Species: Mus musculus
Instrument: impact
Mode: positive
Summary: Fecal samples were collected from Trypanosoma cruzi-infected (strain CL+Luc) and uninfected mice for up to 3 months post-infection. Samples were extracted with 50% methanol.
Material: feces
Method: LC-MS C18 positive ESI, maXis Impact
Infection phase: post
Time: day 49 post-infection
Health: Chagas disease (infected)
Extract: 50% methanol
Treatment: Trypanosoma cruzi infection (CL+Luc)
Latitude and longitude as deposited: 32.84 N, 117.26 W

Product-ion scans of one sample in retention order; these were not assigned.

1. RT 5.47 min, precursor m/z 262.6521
233.1345 24.6 / 224.1284 100.0
223.1216 13.4 / 215.1231 33.3
206.1174 21.3 / 203.1060 14.0
203.0644 14.7 / 197.1090 13.3
196.0974 17.5 / 190.0994 10.3
183.0905 15.1 / 175.0328 12.8
171.1204 10.2 / 170.0831 27.8
169.0750 22.1 / 145.1059 12.3
133.1064 10.3 / 131.0904 15.1
119.0905 10.2 / 107.0896 14.6
105.0736 14.7 / 81.0756 11.4

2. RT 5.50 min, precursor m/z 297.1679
249.1031 21.4 / 232.1373 30.5
209.0745 20.1 / 203.1147 90.7
201.0986 11.7 / 191.0619 15.3
181.0823 10.0 / 174.0948 77.8
173.0873 12.1 / 160.0596 13.8
154.0794 57.1 / 153.0719 11.3
151.0317 12.8 / 145.0747 17.4
134.0650 17.6 / 133.0557 14.2
133.0204 15.9 / 124.0498 10.0
123.0486 100.0 / 121.1054 10.5
115.0098 9.9 / 112.9956 11.3

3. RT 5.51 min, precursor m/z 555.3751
553.3320 5.4 / 553.2492 6.0
473.3217 4.9 / 465.2566 5.3
457.3321 9.4 / 456.3203 16.0
455.3150 49.1 / 449.2640 5.3
355.2659 14.4 / 333.2104 12.1
277.0918 11.1 / 189.1654 4.8
166.0914 6.8 / 161.1358 5.4
144.1062 4.7 / 132.0769 7.4
131.0747 100.0 / 130.0903 7.9
119.0904 5.9 / 117.0941 7.3
103.0800 23.0 / 85.0338 8.3

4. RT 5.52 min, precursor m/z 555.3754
553.3322 6.6 / 553.3010 8.2
553.2526 7.5 / 473.3181 5.7
465.2545 9.5 / 457.3289 11.5
456.3164 15.6 / 455.3155 72.0
449.2604 7.6 / 355.2686 10.8
333.2065 7.5 / 277.0934 15.6
243.1458 6.3 / 144.1075 7.8
135.1208 5.8 / 132.0789 5.6
131.0752 100.0 / 130.0913 6.4
122.0307 6.0 / 117.0960 9.8
103.0805 20.3 / 85.0334 13.9

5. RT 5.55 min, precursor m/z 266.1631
233.1358 32.3 / 224.1292 100.0
223.1233 16.7 / 217.0783 23.0
215.1237 31.2 / 206.1194 40.7
197.1127 25.7 / 190.0981 18.3
183.0918 19.4 / 176.0824 16.4
170.0824 35.3 / 169.0731 17.3
149.1005 20.4 / 145.1042 19.7
131.0904 23.2 / 119.0895 29.6
107.0902 21.5 / 105.0746 21.2
97.9728 24.4 / 95.0907 26.4
91.0593 26.7 / 81.0743 16.9

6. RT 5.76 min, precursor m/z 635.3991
635.3989 100.0 / 565.3847 1.3
564.3811 7.2 / 563.3781 22.7
536.2379 1.0

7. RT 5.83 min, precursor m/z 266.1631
233.1354 40.2 / 224.1286 100.0
215.1233 34.5 / 206.1200 13.2
202.1345 12.9 / 199.1525 13.3
196.0951 15.5 / 190.0966 14.2
189.0900 12.9 / 177.0896 12.7
176.0805 13.3 / 170.0832 39.5
169.0740 21.5 / 161.1361 16.5
156.0685 12.9 / 147.1201 19.3
145.1065 30.0 / 117.0739 13.9
107.0900 26.3 / 105.0767 16.3
97.9730 12.7 / 93.0734 13.5

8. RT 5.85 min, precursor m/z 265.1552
233.1330 38.1 / 224.1291 100.0
215.1238 24.9 / 206.1197 24.4
197.1062 14.2 / 196.0976 12.9
183.0907 14.4 / 177.0876 13.4
176.0823 12.4 / 170.0817 18.7
169.0738 15.5 / 157.1078 14.4
147.1214 14.7 / 145.1062 23.6
133.1050 20.9 / 131.0910 12.6
119.0907 17.1 / 109.1058 17.9
107.0900 15.2 / 105.0745 28.9
95.0909 12.6 / 91.0597 11.1

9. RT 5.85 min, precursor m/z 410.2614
401.7567 20.8 / 401.2574 35.0
392.2495 36.2 / 373.2764 19.1
357.2795 13.9 / 356.2711 26.6
355.2664 91.9 / 337.2588 27.5
310.2651 17.9 / 309.2602 100.0
215.1835 29.7 / 213.1682 12.6
201.1681 11.2 / 199.1531 15.2
161.1371 18.0 / 159.1220 21.2
149.1370 16.6 / 147.1208 22.1
145.1062 36.9 / 135.1223 12.3
109.1056 12.1 / 107.0907 11.4

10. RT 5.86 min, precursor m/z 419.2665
411.2197 20.3 / 383.3336 35.8
358.2831 17.3 / 357.2810 29.7
356.2684 24.9 / 355.2671 100.0
215.1825 23.9 / 213.1673 20.4
187.1512 22.7 / 161.1365 29.8
159.1210 30.7 / 157.1060 13.9
149.1359 21.0 / 147.1218 34.6
145.1057 33.4 / 135.1215 42.1
133.1052 14.6 / 121.1042 15.4
109.1061 22.4 / 107.0904 18.8
105.0743 14.0 / 93.0745 17.4

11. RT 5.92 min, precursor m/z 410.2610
356.2694 13.6 / 355.2663 77.0
353.2069 14.9 / 337.2552 25.7
310.2685 19.5 / 309.2606 100.0
227.1858 15.4 / 215.1846 14.6
213.1686 21.6 / 201.1688 17.7
199.1524 27.4 / 173.1352 16.1
161.1376 13.2 / 159.1219 25.3
157.1055 20.3 / 149.1358 30.3
147.1199 33.9 / 145.1067 47.4
135.1229 19.7 / 133.1060 17.1
119.0900 23.6 / 107.0891 20.1

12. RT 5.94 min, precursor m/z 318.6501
300.0436 31.3 / 282.0325 100.0
264.0217 34.2 / 256.0540 33.1
254.0350 12.8 / 246.0098 13.0
240.0216 38.0 / 238.0429 32.9
228.0576 16.8 / 222.0117 72.4
220.0318 13.7 / 210.0479 17.2
203.9985 25.8 / 202.0213 13.7
173.1364 13.5 / 159.1211 24.0
145.1060 21.0 / 133.1041 18.1
119.0924 16.2 / 107.0901 12.5
105.0750 15.7 / 95.0901 17.5

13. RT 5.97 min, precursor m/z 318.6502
300.0415 15.1 / 283.0337 9.8
282.0320 100.0 / 264.0216 37.7
256.0526 27.5 / 254.0378 10.2
246.0104 12.5 / 240.0240 22.4
238.0434 33.0 / 222.0113 39.8
220.0316 26.3 / 213.1660 9.8
210.0480 21.0 / 204.0004 34.7
202.0205 10.9 / 199.1514 9.5
159.1231 12.9 / 145.1047 15.0
133.1050 11.0 / 119.0899 12.2
107.0915 10.4 / 105.0746 9.6

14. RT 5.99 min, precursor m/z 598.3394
463.2728 14.8 / 462.2699 57.8
356.2705 24.5 / 355.2666 85.4
338.2600 6.6 / 337.2548 28.5
319.2462 8.3 / 311.1453 5.5
297.1249 5.1 / 227.1483 12.0
213.1703 5.1 / 209.1367 6.4
209.0688 12.5 / 208.0646 91.7
199.1535 6.0 / 191.0573 6.7
190.0543 65.7 / 163.0623 7.3
162.0595 100.0 / 147.0664 5.2
146.0646 56.6 / 126.0262 9.3

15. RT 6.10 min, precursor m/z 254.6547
225.1360 100.0 / 217.0757 40.8
207.0592 33.4 / 203.0620 44.0
197.1046 32.3 / 178.0970 33.8
177.0900 48.9 / 171.0896 32.6
170.0818 67.0 / 150.0661 40.3
147.1220 42.8 / 143.0582 46.0
130.0516 40.6 / 123.0436 36.2
119.0893 42.3 / 109.1053 49.6
107.0897 59.1 / 105.0736 46.4
95.0902 46.3 / 93.0750 49.2
91.0592 35.6 / 81.0749 46.0

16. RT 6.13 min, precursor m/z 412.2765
395.2266 12.4 / 358.2847 29.3
357.2822 100.0 / 275.2029 9.1
261.1896 8.2 / 247.1733 12.6
215.1832 13.0 / 201.1691 8.0
195.1410 8.4 / 175.1518 7.7
163.1513 6.6 / 161.1369 12.5
159.1209 6.3 / 149.1374 12.3
147.1210 14.4 / 135.1202 12.0
133.1059 9.3 / 121.1056 6.9
119.0894 6.5 / 109.1059 8.8
107.0897 8.6 / 95.0902 6.8

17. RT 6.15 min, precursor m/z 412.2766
358.2851 28.6 / 357.2822 100.0
275.2039 10.9 / 261.1877 8.5
247.1729 11.7 / 221.1576 9.0
215.1836 17.9 / 201.1687 7.8
195.1422 8.0 / 175.1529 10.0
163.1530 10.7 / 161.1370 14.0
159.1210 7.7 / 149.1372 10.2
147.1212 14.6 / 135.1208 15.4
133.1049 10.9 / 121.1049 9.7
119.0911 10.7 / 109.1058 7.6
107.0897 10.0 / 95.0907 7.5

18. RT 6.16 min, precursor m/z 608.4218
468.2736 5.4 / 467.2697 19.2
465.2560 5.6 / 450.2638 11.8
449.2597 40.8 / 448.2459 4.6
447.2440 19.7 / 432.2524 4.4
431.2488 14.5 / 358.2855 27.4
357.2818 100.0

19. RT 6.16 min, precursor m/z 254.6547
225.1367 100.0 / 217.0793 86.5
207.0583 48.8 / 203.0632 39.5
197.1064 48.9 / 184.0979 39.4
177.0901 47.4 / 170.0837 51.1
147.1210 48.9 / 144.0666 40.4
143.0599 40.3 / 137.0584 40.9
130.0505 57.4 / 123.0427 40.1
119.0895 49.0 / 109.1063 42.7
107.0905 72.0 / 105.0745 62.0
95.0903 51.9 / 93.0754 83.2
91.0592 53.9 / 81.0746 55.4

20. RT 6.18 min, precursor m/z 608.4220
468.2742 5.2 / 467.2702 18.6
465.2528 6.4 / 450.2632 12.8
449.2599 38.9 / 448.2478 4.6
447.2438 20.3 / 432.2543 4.5
431.2497 14.1 / 429.2321 4.6
358.2858 29.1 / 357.2822 100.0
339.2711 4.4

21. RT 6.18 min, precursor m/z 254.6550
225.1353 100.0 / 217.0785 71.0
207.0597 47.4 / 203.0645 53.2
189.0481 46.6 / 178.0985 51.2
177.0890 49.2 / 175.0326 47.6
170.0812 76.4 / 150.0683 47.7
147.1216 50.5 / 137.0584 46.1
130.0513 75.1 / 123.0432 49.6
121.1063 57.0 / 109.1053 75.0
107.0899 83.4 / 105.0742 59.2
95.0909 73.7 / 93.0747 64.9
91.0589 58.5 / 81.0752 54.4

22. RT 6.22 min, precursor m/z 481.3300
481.3313 100.0 / 468.2759 2.8
463.3187 2.6 / 451.2650 2.5
450.2639 9.2 / 438.2727 3.1
437.2676 11.3 / 432.2519 6.6
431.2531 2.6 / 414.2444 3.6
398.2792 3.6 / 397.2720 8.7
357.2827 2.1 / 353.2037 3.7
341.2119 1.9 / 335.1900 4.4
313.2156 2.0 / 307.2849 3.5
306.2827 7.3 / 191.1113 1.9
161.1379 1.8 / 149.1002 4.1

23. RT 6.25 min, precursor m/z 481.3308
481.3311 100.0 / 479.2820 2.3
468.2705 2.2 / 451.2637 1.6
450.2614 5.6 / 438.2700 2.4
437.2692 10.6 / 435.2470 2.6
432.2513 4.5 / 431.2437 1.7
414.2436 2.2 / 413.2403 1.8
398.2770 2.3 / 397.2735 7.6
353.2032 4.4 / 336.1946 1.7
335.1947 4.5 / 313.2175 2.7
307.2877 2.6 / 306.2834 6.6
159.1212 1.5 / 149.1015 2.3

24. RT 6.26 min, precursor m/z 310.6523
284.0486 15.1 / 267.0403 9.1
266.0373 100.0 / 248.0262 45.1
240.0576 20.9 / 239.1813 6.2
238.0424 34.1 / 230.0156 15.6
227.1836 5.3 / 222.0470 20.3
220.0312 26.9 / 204.0394 12.5
202.0199 11.9 / 199.1512 8.0
186.0256 10.3 / 185.1380 8.2
161.1367 7.0 / 159.1205 7.6
147.1194 8.1 / 145.1049 10.9
133.1072 5.9 / 123.0492 9.9

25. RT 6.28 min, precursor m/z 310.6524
284.0469 10.3 / 267.0416 7.5
266.0374 100.0 / 248.0275 37.3
240.0587 21.6 / 239.1869 6.6
238.0421 37.6 / 230.0182 16.6
222.0493 22.2 / 220.0327 26.7
204.0373 10.5 / 202.0216 14.8
186.0275 12.3 / 159.1219 12.4
147.1198 11.2 / 145.1060 6.8
133.1056 7.0 / 131.0901 6.9
123.0495 6.6 / 119.0918 9.5
107.0893 7.9 / 105.0750 7.2

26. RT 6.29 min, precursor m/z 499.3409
499.3412 100.0 / 497.8106 7.3
497.3222 49.1 / 479.3168 3.4
461.8002 2.6 / 461.2957 5.6
357.2787 2.3 / 333.2419 6.3

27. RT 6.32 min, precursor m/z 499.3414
499.3413 100.0 / 497.8063 28.1
497.3134 68.2 / 496.3129 3.1
479.3165 3.3 / 462.2957 4.1
461.7961 10.2 / 461.2957 18.4
433.2814 3.3 / 333.2448 4.9

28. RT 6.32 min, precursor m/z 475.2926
475.2926 100.0 / 473.3222 20.1
468.2789 7.0 / 467.2695 28.2
450.2620 16.8 / 449.2596 56.9
447.2416 10.9 / 440.2839 8.5
439.7821 21.3 / 439.2809 29.2
432.2542 9.8 / 431.2518 35.4
413.2349 16.7 / 306.2821 12.4
201.0994 12.4 / 189.1315 12.9
161.1371 5.9 / 149.1007 22.1
147.1214 7.2 / 133.1056 7.4
131.0752 10.3 / 109.1056 6.2

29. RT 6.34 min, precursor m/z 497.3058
497.3109 100.0 / 495.3072 19.1
494.3225 2.5 / 479.3168 3.6
467.2672 4.3 / 462.3011 3.1
461.7930 23.8 / 461.2937 27.7
449.2594 7.0 / 431.2489 2.9
385.2276 2.8 / 367.2188 8.3
357.2768 3.3 / 353.2000 4.4
335.1918 3.0 / 334.2468 2.7
333.2463 5.8 / 313.1788 2.7
259.1462 2.6 / 187.0417 2.5
184.0767 6.6 / 131.0749 5.5

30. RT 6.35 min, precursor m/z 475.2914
475.2897 100.0 / 473.3280 23.8
467.2705 23.2 / 450.2616 9.7
449.2600 43.5 / 447.2458 9.4
439.7786 17.1 / 439.2822 28.5
432.2529 11.4 / 431.2483 35.1
414.2419 7.5 / 413.2368 13.7
306.2819 10.9 / 230.1180 5.2
201.1022 7.5 / 189.1308 5.0
175.1171 6.6 / 149.1005 12.2
147.1218 7.1 / 135.1215 6.8
131.0739 5.7 / 121.1066 6.6

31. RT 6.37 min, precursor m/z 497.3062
497.3091 100.0 / 495.3566 8.3
495.3060 26.5 / 495.2402 5.0
479.3152 4.4 / 462.2849 6.2
461.7971 16.2 / 461.2942 26.0
449.2633 10.7 / 385.2332 4.3
367.2169 8.6 / 357.2781 6.8
333.2435 5.4 / 327.1937 4.1
259.1426 4.6 / 213.1677 4.5
201.1043 7.2 / 184.0791 5.0
165.0938 4.3 / 131.0761 6.6
107.0905 4.4 / 95.0901 4.5

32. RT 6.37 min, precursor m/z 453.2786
453.2788 100.0 / 451.4150 9.4
451.2745 10.2 / 450.4060 38.3
449.2590 9.2 / 431.2485 15.2
417.7782 8.9 / 417.2654 8.9
415.2794 15.8 / 397.3104 16.5
357.2832 22.4 / 353.2058 15.1
201.1652 8.9 / 173.1364 10.4
149.0991 17.0 / 147.1191 17.0
133.1053 17.9 / 131.0744 11.2
121.1072 13.2 / 107.0921 12.2
100.0801 13.6 / 95.0901 10.6

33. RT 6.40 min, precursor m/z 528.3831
431.2059 5.1 / 429.2020 9.7
411.1996 8.6 / 142.0308 100.0

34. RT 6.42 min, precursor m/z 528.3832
526.3120 6.1 / 525.2727 4.0
429.1971 12.3 / 413.2019 5.4
411.1955 8.7 / 149.1370 4.6
142.0311 100.0 / 135.1212 4.7
121.1036 4.1

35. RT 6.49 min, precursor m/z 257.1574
234.1405 23.7 / 231.0954 20.7
225.1362 100.0 / 216.1325 26.8
207.0571 20.7 / 184.0974 26.3
178.0974 35.6 / 177.0900 32.2
171.0903 21.3 / 170.0822 39.9
164.0833 20.4 / 150.0672 23.5
144.0660 24.2 / 143.0594 34.5
130.0522 41.5 / 121.1052 21.4
119.0899 24.1 / 109.1055 35.0
107.0899 51.2 / 105.0736 19.5
95.0907 30.5 / 93.0750 35.6

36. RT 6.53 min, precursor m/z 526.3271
526.3256 100.0 / 524.2734 2.5
509.2869 2.4 / 491.8212 3.3
491.3159 6.9 / 490.8152 23.7
490.3141 38.7 / 449.2607 5.0
431.2538 2.9 / 429.2030 4.3
259.1407 4.5 / 230.1251 3.6
201.0983 4.0 / 181.0849 4.9
175.1517 2.4 / 165.0962 8.6
159.1187 2.9 / 147.1226 3.3
142.0305 26.4 / 132.1068 3.9
131.0747 12.1 / 103.0786 4.4

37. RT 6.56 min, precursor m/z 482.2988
482.2992 100.0 / 480.2834 2.8
479.2839 6.4 / 465.2982 2.9
463.2797 3.4 / 447.2841 2.4
446.7881 21.3 / 446.2861 29.9
438.2705 3.3 / 437.2676 13.9
435.2579 3.0 / 411.3259 2.4
397.2713 7.8 / 308.2990 7.0
259.1361 2.3 / 230.1224 4.7
201.1001 7.2 / 194.1113 3.9
189.1323 4.8 / 149.1007 7.9
131.0742 8.1 / 95.0894 2.3

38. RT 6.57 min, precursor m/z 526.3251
526.3243 100.0 / 524.3243 1.4
491.3177 3.4 / 490.8146 21.2
490.3142 31.2 / 467.2656 1.3
449.2577 2.2 / 411.1990 1.9
259.1391 1.5 / 231.1211 1.4
230.1216 2.3 / 201.1004 5.1
189.1173 1.4 / 165.0939 2.9
147.1149 1.3 / 142.0300 10.7
135.1224 2.0 / 133.0923 1.5
131.0743 9.0 / 117.0958 1.7
103.0804 1.9

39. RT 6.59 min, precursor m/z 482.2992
482.2996 100.0 / 480.3192 2.9
480.2821 1.8 / 479.2758 3.4
463.2876 2.1 / 447.2860 3.8
446.7901 10.4 / 446.2882 21.2
437.2680 4.7 / 397.2703 2.1
333.2462 2.1 / 315.2318 2.1
308.2957 8.2 / 259.1396 2.1
230.1222 4.1 / 201.0995 3.5
174.0981 2.8 / 149.1003 3.4
132.0806 1.7 / 131.0741 6.4
123.1224 2.0 / 81.0723 1.8

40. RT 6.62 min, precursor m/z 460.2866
460.2872 100.0 / 457.2793 6.8
424.2756 13.8 / 423.3260 9.4
205.1266 9.0 / 203.1465 7.2
191.1093 14.0 / 189.1676 6.5
189.1320 24.4 / 177.0915 7.0
161.1370 8.1 / 159.1204 12.8
152.0825 8.2 / 151.0795 79.2
149.1369 6.3 / 149.1014 35.0
147.1201 11.1 / 145.1028 6.8
135.1225 8.0 / 133.1043 5.9
121.1061 6.4 / 95.0906 8.0

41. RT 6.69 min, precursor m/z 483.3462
483.3456 100.0 / 481.3309 12.9
480.2788 1.0 / 465.3375 0.8
463.2906 1.2 / 446.2853 1.5
423.3322 0.9 / 333.2453 1.1
329.2086 0.6 / 317.2478 0.6
309.2994 0.7 / 308.2988 0.7
241.1636 0.8 / 215.1931 0.7
184.0767 1.1 / 161.1392 1.0
149.1000 0.6 / 133.1064 0.9
126.0225 0.8 / 121.1067 1.0
109.1051 0.9 / 84.0876 0.8

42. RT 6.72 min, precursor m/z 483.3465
483.3462 100.0 / 481.3306 11.5
480.2793 1.0 / 467.3105 0.7
441.3417 0.7 / 409.2724 0.6
397.2706 0.9 / 381.2715 0.5
333.2461 1.1 / 308.3001 1.4
232.1525 0.6 / 161.1359 0.6
157.1063 0.6 / 126.0275 0.5

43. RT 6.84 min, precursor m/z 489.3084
489.3076 100.0 / 487.3781 22.9
487.3389 5.9 / 486.3655 5.7
454.3002 3.2 / 453.7995 7.0
453.2983 16.1 / 433.2354 1.8
375.2011 1.5 / 317.1574 1.3
276.1601 1.5 / 249.1058 1.3
230.1213 1.4 / 201.1018 2.6
194.1111 1.3 / 175.1408 1.9
174.0938 1.5 / 147.1208 1.9
133.1059 1.3 / 131.0758 2.4
121.1074 1.6 / 107.0917 1.4

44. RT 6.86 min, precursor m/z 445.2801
445.2792 100.0 / 425.3445 6.0
409.7708 15.7 / 409.2720 22.5
290.1768 4.0 / 261.1612 4.6
259.1394 7.9 / 232.1375 4.6
230.1188 14.3 / 203.1162 5.7
201.1012 16.6 / 194.1118 5.9
189.1290 7.9 / 181.0850 7.1
174.0938 11.5 / 165.0913 4.1
161.1355 6.3 / 159.1203 5.7
149.1003 16.4 / 147.1219 10.9
133.1076 4.1 / 123.1209 4.1

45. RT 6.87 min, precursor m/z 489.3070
489.3066 100.0 / 487.3773 20.3
487.3132 2.5 / 486.3663 4.3
463.2601 1.2 / 460.7972 1.1
460.3044 2.7 / 453.7954 3.1
453.2954 9.1 / 433.2454 1.7
419.1845 1.4 / 375.1997 3.7
331.2111 1.1 / 317.1607 1.1
289.1380 1.3 / 259.1397 1.5
233.1778 1.8 / 230.1220 1.6
201.1035 1.3 / 175.1472 1.6
131.0753 2.9 / 117.0961 1.9

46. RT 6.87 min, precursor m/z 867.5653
867.5651 100.0 / 796.5471 0.9
795.5447 2.2 / 131.0748 1.6

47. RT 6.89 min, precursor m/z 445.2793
445.2794 100.0 / 425.3403 8.0
410.2681 6.5 / 409.7730 9.4
409.2682 27.7 / 259.1395 4.7
241.1950 4.1 / 230.1199 14.7
201.1005 13.0 / 194.1095 5.3
189.1319 9.2 / 181.0855 6.2
175.1164 4.5 / 174.0920 6.2
161.1354 6.8 / 160.0605 5.9
159.1220 3.8 / 151.0797 4.6
149.0985 19.7 / 147.1175 4.6
121.1042 3.9 / 119.0897 4.3

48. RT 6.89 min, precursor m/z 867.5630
867.5648 100.0 / 796.5504 0.9
795.5455 2.3 / 131.0750 1.9

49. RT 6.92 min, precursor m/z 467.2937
467.2926 100.0 / 465.2974 20.8
431.7872 3.0 / 431.2794 3.0
427.2901 2.8 / 411.3682 3.8
389.2022 2.4 / 337.2047 3.4
331.1758 2.5 / 321.1627 2.0
310.3152 2.3 / 292.3041 7.8
255.2128 2.5 / 203.1478 2.2
194.0911 2.0 / 189.1300 11.5
175.1125 2.3 / 165.0953 2.3
151.0769 2.0 / 149.1003 18.1
123.0456 2.1 / 95.0860 2.6

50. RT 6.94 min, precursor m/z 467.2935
467.2930 100.0 / 465.2995 14.4
438.7998 5.0 / 438.2985 1.9
432.2863 1.6 / 411.3688 2.3
389.2163 2.7 / 332.1822 1.6
293.3039 1.8 / 292.3039 5.1
241.2000 1.5 / 194.0942 1.7
189.1317 5.5 / 175.1173 1.7
150.1021 2.3 / 149.1411 1.7
149.1015 14.4 / 81.0764 1.5

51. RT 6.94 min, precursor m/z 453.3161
453.3181 100.0 / 447.2618 3.6
417.3382 3.5 / 417.2575 4.0
389.2162 3.7 / 317.2502 4.9
313.2746 3.7 / 225.1675 3.9
201.0970 3.3 / 161.1369 4.0
149.1362 3.3 / 147.1215 5.5
137.0650 11.0 / 133.1066 5.6
121.1015 4.1 / 115.0411 9.2
81.0720 5.2

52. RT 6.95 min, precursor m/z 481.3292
481.3319 100.0 / 479.3143 2.9
478.7853 1.2 / 355.2212 1.4
337.2126 1.7 / 318.2525 3.7
317.2490 17.3 / 240.1043 1.3
224.0968 3.3 / 187.0414 6.4
184.0797 7.4 / 181.0329 1.2
165.0950 3.3 / 151.0802 1.2
149.0992 1.5 / 133.1069 1.4
126.0233 1.1 / 125.0044 4.5
107.0901 1.1 / 104.1109 6.5
95.0911 1.3 / 86.1003 2.2

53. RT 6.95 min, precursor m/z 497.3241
497.3259 100.0 / 495.3111 14.7
460.2914 3.5 / 385.2276 1.9
184.0759 16.6 / 133.1036 2.4
131.0727 2.2 / 125.0047 2.5
121.1043 1.9 / 104.1121 2.2
81.0749 2.0

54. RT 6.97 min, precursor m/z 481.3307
481.3298 100.0 / 479.2977 2.3
445.2802 1.6 / 425.3518 1.3
337.2084 2.1 / 318.2553 2.3
317.2503 11.5 / 240.1021 1.2
224.0960 3.5 / 188.0449 1.6
187.0422 5.1 / 184.0776 5.8
181.0332 2.4 / 165.0937 2.3
161.1362 1.3 / 149.1022 1.8
145.1081 1.3 / 126.0256 1.2
125.0041 1.1 / 109.1058 1.2
104.1112 4.2 / 95.0894 1.2

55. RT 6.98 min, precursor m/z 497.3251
497.3262 100.0 / 495.3136 12.7
477.3190 2.3 / 464.9575 2.5
460.2966 2.5 / 433.2588 2.3
184.0772 12.6 / 104.1116 6.1
86.1020 3.3

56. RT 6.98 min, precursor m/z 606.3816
606.3800 100.0 / 604.3968 1.8
603.3949 3.2 / 571.8808 1.2
571.3723 7.6 / 570.8721 17.4
570.3690 26.2 / 557.2729 1.1
539.2738 2.0 / 355.2645 1.1
355.2198 1.5 / 327.1824 1.5
259.1415 2.2 / 230.1207 2.1
201.1023 2.2 / 199.0233 2.4
172.9460 1.1 / 142.9430 2.4
131.0752 13.6 / 103.0801 1.2

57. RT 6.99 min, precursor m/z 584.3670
584.3663 100.0 / 549.8673 1.8
549.3597 7.5 / 548.8579 16.2
548.3561 29.1 / 259.1432 1.6
230.1238 1.9 / 201.1010 1.4
132.0787 1.8 / 131.0740 10.3
103.0802 1.4

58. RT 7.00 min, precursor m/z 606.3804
606.3797 100.0 / 604.3875 1.3
603.4062 1.4 / 571.8768 1.9
571.3716 8.6 / 570.8719 18.4
570.3692 27.3 / 557.2849 1.2
539.2744 1.2 / 259.1428 1.8
230.1198 2.0 / 201.0980 1.7
199.0222 1.1 / 189.1133 1.9
142.9435 2.1 / 131.0745 13.1
117.0964 1.5 / 103.0792 2.4

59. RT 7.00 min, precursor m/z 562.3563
562.3545 100.0 / 560.3778 1.2
527.8504 1.2 / 527.3483 7.9
526.8438 18.1 / 526.3438 28.6
491.3222 1.2 / 385.2243 1.2
383.3351 1.9 / 365.3269 1.3
271.2093 1.3 / 259.1426 1.3
230.1195 3.1 / 223.1321 1.5
201.1012 2.3 / 132.0769 1.6
131.0754 13.2 / 117.0956 1.9
103.0788 1.6 / 95.0911 1.4

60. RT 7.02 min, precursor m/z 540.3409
540.3404 100.0 / 505.8298 1.8
505.3296 5.7 / 504.8321 16.7
504.3302 28.8 / 242.2869 1.4
230.1218 1.7 / 223.1344 1.2
201.0997 2.6 / 181.0827 1.4
132.0800 1.5 / 131.0748 10.4
117.0949 1.6 / 103.0800 1.9

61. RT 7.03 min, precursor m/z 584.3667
584.3662 100.0 / 581.4324 1.1
555.3578 1.0 / 549.8661 2.3
549.3574 6.8 / 548.8571 17.5
548.3572 22.0 / 519.3315 1.0
385.2209 1.2 / 288.1654 1.3
259.1448 1.5 / 242.2847 0.9
230.1219 2.4 / 201.0993 2.4
189.1181 1.0 / 175.1375 1.2
131.0751 12.6 / 117.0958 1.6
103.0798 1.8

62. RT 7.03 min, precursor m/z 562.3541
562.3535 100.0 / 527.8502 1.4
527.3454 5.7 / 526.8415 16.2
526.3438 26.8 / 383.3301 1.1
259.1421 1.8 / 230.1217 2.9
201.1002 1.7 / 131.0743 10.1
117.0957 1.5 / 103.0794 1.8

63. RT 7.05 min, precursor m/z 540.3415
540.3400 100.0 / 511.8426 1.0
505.3314 4.3 / 504.8322 14.1
504.3321 25.0 / 242.2891 1.6
230.1196 1.6 / 201.0979 1.4
131.0750 7.7 / 117.0945 2.1
103.0805 1.3
